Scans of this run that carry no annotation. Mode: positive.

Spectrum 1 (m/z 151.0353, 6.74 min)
peak_mz	111.968	88.004	71.952	89.002	97.009	70.942	70.958	129.979	98.007	112.967	112.018	111.020	71.941	111.984	88.968	115.964	100.014	88.953
I	100	86	70	62	57	47	41	41	39	31	30	29	27	24	23	22	21	16

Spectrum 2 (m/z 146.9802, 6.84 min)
peak_mz	123.964	124.015	64.928	146.980	105.954	122.019	121.966	64.955	92.018	83.013	102.989	142.026
I	100	23	15	9	9	5	3	3	3	3	3	2

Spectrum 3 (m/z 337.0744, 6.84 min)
peak_mz	337.073	232.927	250.938	214.916	312.085	240.197	196.977	67.992
I	100	22	10	3	3	3	2	2

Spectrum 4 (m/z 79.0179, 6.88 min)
peak_mz	79.021	63.998	61.011	62.019	56.965	52.019
I	100	74	25	8	3	2

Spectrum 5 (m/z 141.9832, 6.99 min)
peak_mz	79.018	88.023	70.013	56.965	118.967	102.034
I	100	47	20	9	9	2

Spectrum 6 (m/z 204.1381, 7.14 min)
peak_mz	204.138	113.964	131.974	154.990	189.114	139.982	72.937	163.098	187.098	121.957	162.102
I	100	43	20	6	4	3	2	2	1	1	1

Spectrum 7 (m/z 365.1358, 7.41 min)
peak_mz	365.135	206.929	224.939	323.181	324.187	282.905	318.928	229.944	256.788	198.226	72.040	274.265	64.978
I	100	13	12	4	3	3	3	2	2	2	2	2	2

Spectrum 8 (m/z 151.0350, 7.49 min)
peak_mz	88.004	89.002	97.009	98.007	111.020	112.018	115.964	111.968	71.952	70.958	101.011	117.959	100.014	133.974	112.967	71.940	70.942	129.979
I	100	76	67	49	38	37	31	31	30	24	24	21	21	19	18	16	16	12

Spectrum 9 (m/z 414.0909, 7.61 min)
peak_mz	414.092	406.456	80.948	91.958	159.924	126.836	77.035	71.022
I	100	7	7	6	6	5	5	5

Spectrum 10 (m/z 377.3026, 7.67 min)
peak_mz	377.303	295.125	322.222	253.135	80.948	294.988	304.085	132.152	66.950
I	100	10	10	9	8	8	7	7	6

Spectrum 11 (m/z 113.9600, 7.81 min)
peak_mz	71.029	80.034	72.937	59.061	90.948	100.024	90.001	62.024	99.006	91.001	94.045	100.006	113.963	72.081	96.081	91.057
I	100	19	16	7	6	6	5	4	4	3	3	3	2	2	2	2

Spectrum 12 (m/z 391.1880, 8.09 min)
peak_mz	391.188	149.023	388.906	129.954	59.064
I	100	15	3	3	3

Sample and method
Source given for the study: food fermentation metagenome
Instrument: Q Exactive
Preparation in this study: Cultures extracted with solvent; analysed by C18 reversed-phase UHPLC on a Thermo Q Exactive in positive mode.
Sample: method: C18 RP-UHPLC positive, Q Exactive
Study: cheese cultures - Jan 2018
